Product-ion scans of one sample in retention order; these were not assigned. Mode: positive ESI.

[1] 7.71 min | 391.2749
139.035:5 167.028:100 168.031:8 169.026:7 184.072:10 279.151:51 280.160:12

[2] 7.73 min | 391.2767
167.029:100 168.006:4 168.030:11 169.026:6 184.073:6 279.152:44 280.156:7

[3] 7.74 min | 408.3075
109.104:5 125.003:11 135.002:10 136.006:5 140.912:4 164.090:6 180.178:5 184.035:6 184.074:100 185.072:5 227.174:5 250.176:9 264.269:35 265.275:10 347.231:4

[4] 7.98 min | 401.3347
107.086:13 145.100:19 157.104:16 159.119:14 173.135:15 175.113:25 183.113:11 184.079:54 187.149:12 199.149:13 211.153:12 229.159:12 243.173:11 253.193:14 278.280:13 365.324:32 383.325:28 401.339:100

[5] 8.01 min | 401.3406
95.080:30 109.105:14 133.100:17 135.119:14 145.106:21 147.114:24 157.102:20 159.120:25 163.112:16 171.114:15 175.114:48 183.114:15 184.074:30 211.154:15 278.279:18 365.326:18 383.326:23 401.339:100

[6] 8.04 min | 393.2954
184.072:31 264.248:3 264.270:4 265.276:4 271.211:3 278.278:4 281.172:9 393.295:100

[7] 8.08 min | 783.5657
174.950:4 184.074:100 393.243:8 393.294:46 394.302:12 413.263:25 414.264:7

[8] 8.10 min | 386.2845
97.102:2 105.077:2 134.097:28 135.101:3 147.118:3 184.077:5 184.883:3 229.125:2 274.153:2 314.196:6 315.191:3 348.181:2 386.284:100

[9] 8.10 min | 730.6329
135.000:4 158.966:10 174.957:6 184.074:27 190.929:5 200.952:9 289.210:5 310.915:6 336.838:7 359.148:21 393.234:17 393.298:100 394.205:4 394.269:18 394.302:23 395.222:6 555.468:4 622.330:4

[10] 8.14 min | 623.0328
289.941:10 291.935:7 329.955:9 331.956:15 351.959:13 353.951:9 373.965:6 393.968:29 413.982:16 415.973:18 455.981:23 457.985:9 475.995:21 477.992:38 540.005:98 541.009:17 558.013:33 623.036:100

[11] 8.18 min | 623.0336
287.948:10 331.952:16 333.947:6 351.956:7 352.941:6 353.954:9 393.962:17 413.976:13 415.962:9 455.992:19 457.980:8 475.992:25 477.984:39 539.913:6 540.010:83 541.009:14 558.011:30 623.036:100

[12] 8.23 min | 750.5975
184.069:6 189.017:18 200.958:4 301.137:27 302.148:5 413.266:100 414.269:32 415.264:4

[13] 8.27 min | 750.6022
189.016:21 301.140:23 302.140:6 413.265:100 414.270:30

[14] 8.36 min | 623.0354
226.961:8 247.935:11 267.947:8 289.947:14 331.954:17 333.944:9 351.971:15 393.970:25 413.975:27 415.966:11 455.981:26 457.988:12 475.979:20 477.994:44 540.008:100 540.997:12 558.015:48 623.030:98

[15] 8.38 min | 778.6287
146.977:9 164.917:6 174.954:7 184.074:34 184.894:11 185.062:6 200.950:27 226.940:12 226.953:12 232.904:7 270.975:8 310.935:17 362.939:6 378.923:12 437.198:10 441.297:100 442.302:15 446.894:9

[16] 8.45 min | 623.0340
125.992:11 289.946:16 291.938:10 331.956:18 351.966:11 353.953:10 393.965:31 413.980:11 415.977:17 455.990:28 475.991:32 477.989:52 539.928:17 540.003:100 541.008:16 558.019:42 559.015:11 623.030:98

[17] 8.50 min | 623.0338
204.976:10 226.957:9 289.944:8 331.955:15 351.960:12 353.947:9 393.975:23 413.979:23 415.971:14 455.987:24 457.982:12 475.989:35 477.990:40 539.927:16 540.008:100 541.009:12 558.017:42 623.034:85

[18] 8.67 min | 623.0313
200.952:9 216.934:9 226.955:15 331.963:11 351.950:9 393.971:19 395.971:13 413.963:9 413.985:15 415.973:19 416.962:10 455.983:21 475.988:19 477.988:29 540.006:100 541.010:19 558.023:28 623.032:85

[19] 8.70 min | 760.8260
123.125:5 124.997:4 134.996:8 158.956:6 158.971:6 184.075:100 200.925:5 200.950:15 216.928:8 217.928:4 226.904:5 226.954:50 227.952:5 232.911:5 244.978:8 352.906:13 380.945:5 420.912:4

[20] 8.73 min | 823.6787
146.983:15 158.967:10 184.073:100 200.953:5 226.881:5 226.953:18 242.928:5 286.958:5 310.919:5 326.908:5 352.911:5 485.352:6 640.483:8 640.605:28 641.526:6 641.607:11 764.587:21 765.609:10

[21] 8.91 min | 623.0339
200.956:19 216.921:22 226.957:23 289.935:13 290.930:11 329.957:10 331.943:15 393.971:29 413.975:17 415.956:13 455.978:26 476.000:25 477.992:41 478.988:9 540.010:100 541.013:14 558.026:28 623.031:100

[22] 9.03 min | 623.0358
158.965:17 176.063:12 204.973:9 216.922:11 226.956:26 287.950:15 331.957:15 351.963:12 393.974:11 394.977:9 413.981:9 415.972:14 455.984:30 475.983:19 477.983:19 540.012:100 558.017:20 623.028:68

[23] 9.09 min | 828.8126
158.946:4 158.969:7 184.074:100 200.954:19 216.882:6 216.926:21 226.953:39 252.885:6 294.940:5 310.938:5 336.914:7 352.904:10 362.924:8 364.954:5 404.917:7 420.886:10 488.880:5 765.570:4

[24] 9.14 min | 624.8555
158.963:11 200.957:10 216.924:10 226.949:14 340.354:5 393.982:5 476.004:4 477.991:4 540.009:18 558.011:5 621.921:7 622.026:100 622.936:5 623.034:22

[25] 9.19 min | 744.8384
158.970:12 200.952:100 216.923:11 218.927:5 226.930:10 226.952:13 227.953:5 264.951:4 266.962:5 268.934:8 270.945:8 270.975:13 272.022:5 336.927:33 362.936:4 404.907:9

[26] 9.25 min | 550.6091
135.003:61 142.935:78 176.060:39 184.876:43 184.893:52 226.959:46 274.928:41 298.346:100 490.421:37

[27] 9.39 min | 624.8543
158.967:12 200.947:6 216.902:8 216.924:14 218.923:7 226.953:27 311.291:7 340.345:9 393.967:7 415.979:6 455.991:7 477.985:10 540.014:23 558.019:9 560.494:9 621.923:10 622.023:100 623.027:23

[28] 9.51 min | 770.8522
158.964:21 216.928:6 226.901:8 226.952:100 294.943:12 362.926:19 430.918:8

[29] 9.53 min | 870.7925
158.964:8 200.952:33 226.954:100 270.975:12 271.000:10 274.887:6 310.901:6 326.905:6 328.898:7 336.929:19 362.927:13 392.893:8 394.888:11 420.880:6 430.928:5 437.196:6 464.880:5 528.844:8

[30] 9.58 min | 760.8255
158.967:32 161.022:6 200.950:37 216.924:42 218.918:23 226.951:100 270.981:7 284.904:8 298.027:6 336.933:7 352.845:5 352.903:23 354.870:9 362.914:6

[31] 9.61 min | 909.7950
158.964:11 176.067:5 200.954:15 216.897:5 216.930:11 226.955:100 294.927:9 336.938:10 362.874:7 362.929:25 430.878:6 430.916:12 436.868:6 472.912:9 498.897:6 540.889:5 541.904:5 568.885:8

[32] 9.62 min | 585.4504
107.963:8 158.961:7 175.064:5 176.070:7 190.930:11 200.922:5 200.957:11 226.942:9 244.981:14 266.957:5 303.086:8 312.016:5 502.395:5 511.379:6 529.383:12 530.395:6 583.406:6 585.447:100

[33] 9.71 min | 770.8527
158.958:13 200.958:4 226.952:100 294.934:9 362.919:12 430.908:5

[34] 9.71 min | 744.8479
135.000:9 158.958:10 162.045:5 191.187:5 200.950:100 201.955:4 226.950:34 265.962:4 270.938:6 270.971:18 280.999:4 310.933:5 336.925:25 362.931:4 404.905:6 472.923:5 679.416:4

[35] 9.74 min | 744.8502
135.002:12 158.963:8 200.953:100 216.930:8 218.920:5 226.949:40 268.931:7 270.977:16 272.967:5 294.934:5 301.888:5 326.900:5 336.888:14 336.920:28 338.943:5 378.703:4 404.914:17 472.843:5

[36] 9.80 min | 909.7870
135.003:8 158.963:17 200.956:17 226.953:100 227.950:5 246.246:4 294.926:8 336.935:9 352.889:4 362.923:37 363.949:5 369.889:5 404.913:6 430.919:16 431.921:4 605.502:4 628.534:6 909.774:16

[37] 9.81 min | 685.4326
685.432:100

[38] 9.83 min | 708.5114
158.967:12 200.953:36 226.954:14 227.945:9 439.201:18 440.200:12 495.259:70 496.266:24 551.329:100 552.280:11 552.333:49 553.356:9 607.388:36 608.388:33 609.397:15 663.378:11 663.459:27 664.461:12

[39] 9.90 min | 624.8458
125.988:6 158.967:9 200.956:9 216.926:10 218.918:7 226.951:21 311.298:9 351.958:5 393.959:4 413.951:6 415.964:6 455.987:4 477.999:9 478.998:6 540.009:18 621.865:4 622.031:100 623.020:16

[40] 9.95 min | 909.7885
158.972:17 200.930:6 226.952:100 227.957:7 246.245:5 250.179:4 284.899:6 294.935:7 336.928:12 362.925:33 404.914:5 430.910:13 436.842:6 566.893:5 599.484:5 606.554:7 686.448:5 909.790:24

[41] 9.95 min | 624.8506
125.993:5 158.963:14 200.955:12 216.921:17 218.916:4 226.949:28 340.359:6 353.959:4 393.965:7 413.989:4 415.964:4 455.984:9 476.000:6 477.987:8 540.007:15 622.030:100 623.029:23

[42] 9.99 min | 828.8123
135.004:11 158.950:14 184.072:15 200.948:22 216.922:23 217.051:7 218.918:8 222.000:7 226.951:100 270.975:10 284.910:10 294.941:11 336.900:9 352.900:26 362.927:15 420.858:15 420.888:14 692.784:7

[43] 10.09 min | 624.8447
158.939:4 158.968:9 216.927:11 218.922:9 226.954:15 227.961:5 312.299:5 340.363:5 393.962:5 393.981:6 413.971:6 476.001:5 477.991:5 540.011:19 558.012:9 622.029:100 622.990:9 623.037:22

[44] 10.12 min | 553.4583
158.961:8 216.930:9 226.951:14 491.413:5 550.623:38 551.602:8 551.632:10 553.456:100

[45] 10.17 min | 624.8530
158.965:18 200.952:11 216.924:24 218.906:4 226.919:5 226.951:31 292.926:5 340.342:6 413.984:4 455.978:5 475.994:4 477.995:17 539.989:14 541.007:5 557.992:6 621.897:6 622.032:100 623.034:28

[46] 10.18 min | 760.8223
158.935:8 158.967:33 176.072:5 184.032:5 200.963:6 216.920:19 218.921:16 226.951:100 244.957:5 257.956:5 303.227:5 352.891:9 354.890:7 362.941:11 417.981:6 420.860:11 420.902:7 422.868:7

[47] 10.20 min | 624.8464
158.966:10 216.926:20 226.953:25 227.958:4 411.971:4 475.981:4 477.992:7 540.007:18 558.008:5 621.942:12 622.027:100 623.035:20

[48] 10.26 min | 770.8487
158.964:19 226.954:100 228.955:4 294.936:12 362.926:16 430.915:6

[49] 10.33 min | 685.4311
216.927:6 226.946:13 243.968:4 360.302:4 401.319:5 420.862:4 617.509:9 683.531:6 685.428:100

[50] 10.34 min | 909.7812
158.971:10 200.950:5 226.880:6 226.952:100 227.960:8 228.957:11 294.935:14 336.930:5 352.905:5 362.926:42 364.930:6 430.836:5 430.906:20 498.863:5 498.899:11 600.503:5 627.532:11 631.544:5

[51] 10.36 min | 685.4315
158.963:7 167.066:4 213.013:6 216.918:5 226.944:5 226.962:6 277.028:4 296.913:4 303.102:5 374.917:4 617.509:5 685.434:100

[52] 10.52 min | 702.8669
158.966:25 226.953:100 227.955:6 294.941:7 362.929:11

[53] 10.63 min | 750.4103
158.964:8 200.949:6 216.922:7 226.947:13 270.977:11 693.351:4 709.242:8 709.376:100 710.250:7 710.346:17 710.385:35 711.386:32 712.382:15 713.370:5

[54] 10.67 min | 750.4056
135.005:7 158.969:6 200.936:5 226.953:20 270.982:16 283.265:5 336.920:4 693.329:6 709.381:100 710.246:4 710.358:22 710.395:33 711.247:6 711.371:54 712.391:14 713.401:7 750.404:7

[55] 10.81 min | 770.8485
158.963:21 200.959:5 226.952:100 227.957:5 294.920:5 294.941:6 362.928:21 430.913:8

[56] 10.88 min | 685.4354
158.960:11 200.952:10 216.928:8 226.955:18 233.055:5 285.008:6 619.527:7 685.435:100

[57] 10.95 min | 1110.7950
107.970:6 158.967:32 226.912:7 226.954:100 294.920:6 294.940:7 362.868:6 362.930:31 363.920:8 430.911:53 498.901:29 566.856:15 566.897:21 634.852:10 634.890:17 702.862:12 770.836:11 838.834:6

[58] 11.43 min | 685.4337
158.967:11 200.961:7 226.958:12 413.065:5 685.434:100

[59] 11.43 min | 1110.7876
158.964:27 226.951:100 294.935:13 295.951:8 362.922:43 363.930:8 430.913:77 432.915:8 498.798:7 498.851:10 498.899:24 566.851:11 566.891:14 567.856:8 634.875:20 635.834:8 702.867:10 838.844:9

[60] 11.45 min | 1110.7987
158.966:50 226.809:5 226.953:100 227.949:6 228.955:5 294.938:6 362.836:6 362.922:29 404.917:9 430.912:78 498.896:39 566.885:26 567.881:8 634.848:10 702.795:6 702.866:9 906.854:6 909.868:7

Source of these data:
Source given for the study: animalia
MS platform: maXis
Preparation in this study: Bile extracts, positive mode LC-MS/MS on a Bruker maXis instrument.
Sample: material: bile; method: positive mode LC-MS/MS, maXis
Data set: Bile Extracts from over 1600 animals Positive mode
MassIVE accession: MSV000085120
